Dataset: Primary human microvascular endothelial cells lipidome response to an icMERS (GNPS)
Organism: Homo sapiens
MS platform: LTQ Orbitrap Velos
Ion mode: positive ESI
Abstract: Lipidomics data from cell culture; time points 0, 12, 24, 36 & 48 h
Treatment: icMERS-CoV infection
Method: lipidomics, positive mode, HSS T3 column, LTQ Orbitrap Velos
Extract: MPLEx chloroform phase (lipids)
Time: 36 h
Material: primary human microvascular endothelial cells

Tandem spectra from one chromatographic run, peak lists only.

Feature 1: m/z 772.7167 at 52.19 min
m/z 184.0735 ... 100, 326.3782 ... 24, 185.0771 ... 23, 186.0778 ... 8, 124.9998 ... 7, 198.0893 ... 2, 283.2641 ... 2, 284.2670 ... 2, 369.3554 ... 1, 98.9840 ... 1

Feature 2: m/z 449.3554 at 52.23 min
m/z 431.4368 ... 100, 290.1832 ... 57, 141.1141 ... 56, 291.1314 ... 56, 142.1311 ... 45, 309.2524 ... 28, 289.0790 ... 24, 85.1078 ... 22, 99.1150 ... 18, 308.2158 ... 17

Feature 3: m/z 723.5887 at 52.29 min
m/z 340.3222 ... 100, 623.5101 ... 45, 302.1695 ... 22, 467.3739 ... 21, 540.4389 ... 17, 184.1293 ... 12, 283.2716 ... 9, 583.5197 ... 7, 662.5800 ... 6, 366.3772 ... 5

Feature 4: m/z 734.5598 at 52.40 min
m/z 184.0690 ... 100, 185.0460 ... 26, 186.0491 ... 10

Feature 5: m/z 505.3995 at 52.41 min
m/z 487.5000 ... 100, 449.4028 ... 24, 475.5541 ... 23, 488.4367 ... 14, 459.4728 ... 8, 486.5819 ... 7, 469.5121 ... 6, 379.4078 ... 5, 446.5176 ... 5, 431.4361 ... 5

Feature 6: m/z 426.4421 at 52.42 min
m/z 408.4200 ... 100, 370.4045 ... 51, 396.4203 ... 8, 270.3154 ... 5, 109.1011 ... 4, 352.3611 ... 3, 398.3657 ... 3, 111.1165 ... 2, 300.3276 ... 2, 125.1323 ... 2

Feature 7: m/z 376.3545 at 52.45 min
m/z 376.3573 ... 100, 293.1872 ... 13, 302.1865 ... 8, 358.3474 ... 7, 358.2486 ... 6, 292.2024 ... 5, 109.1013 ... 4, 123.1164 ... 4

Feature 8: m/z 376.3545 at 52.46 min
m/z 358.3515 ... 100, 359.3262 ... 85, 293.2221 ... 42, 341.3109 ... 21, 302.2962 ... 20, 157.0221 ... 16, 99.0600 ... 10, 251.8893 ... 9, 331.4068 ... 9, 294.1809 ... 7

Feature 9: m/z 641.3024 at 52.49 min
m/z 624.2217 ... 100, 267.2676 ... 49, 340.0139 ... 26, 623.0342 ... 6, 585.5229 ... 3, 622.0652 ... 3, 249.2576 ... 3, 353.3181 ... 1, 529.4570 ... 1, 583.6469 ... 1

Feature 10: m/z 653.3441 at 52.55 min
m/z 636.3524 ... 100, 635.6039 ... 71, 295.2977 ... 34, 597.4003 ... 29, 634.8008 ... 28, 323.9517 ... 16, 297.3470 ... 14, 322.0063 ... 13, 593.5893 ... 10, 367.2643 ... 9

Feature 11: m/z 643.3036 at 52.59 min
m/z 626.1666 ... 100, 267.2656 ... 29, 342.0716 ... 12, 624.8558 ... 12, 268.2330 ... 10, 340.0172 ... 5, 341.1021 ... 3, 249.1560 ... 2, 137.1290 ... 2, 626.9191 ... 2

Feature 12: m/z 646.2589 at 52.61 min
m/z 628.6055 ... 100, 627.6025 ... 33, 629.4635 ... 18, 614.5522 ... 13, 590.3935 ... 11, 610.2083 ... 9, 588.6241 ... 9, 600.6420 ... 8, 586.5872 ... 7, 364.3289 ... 6
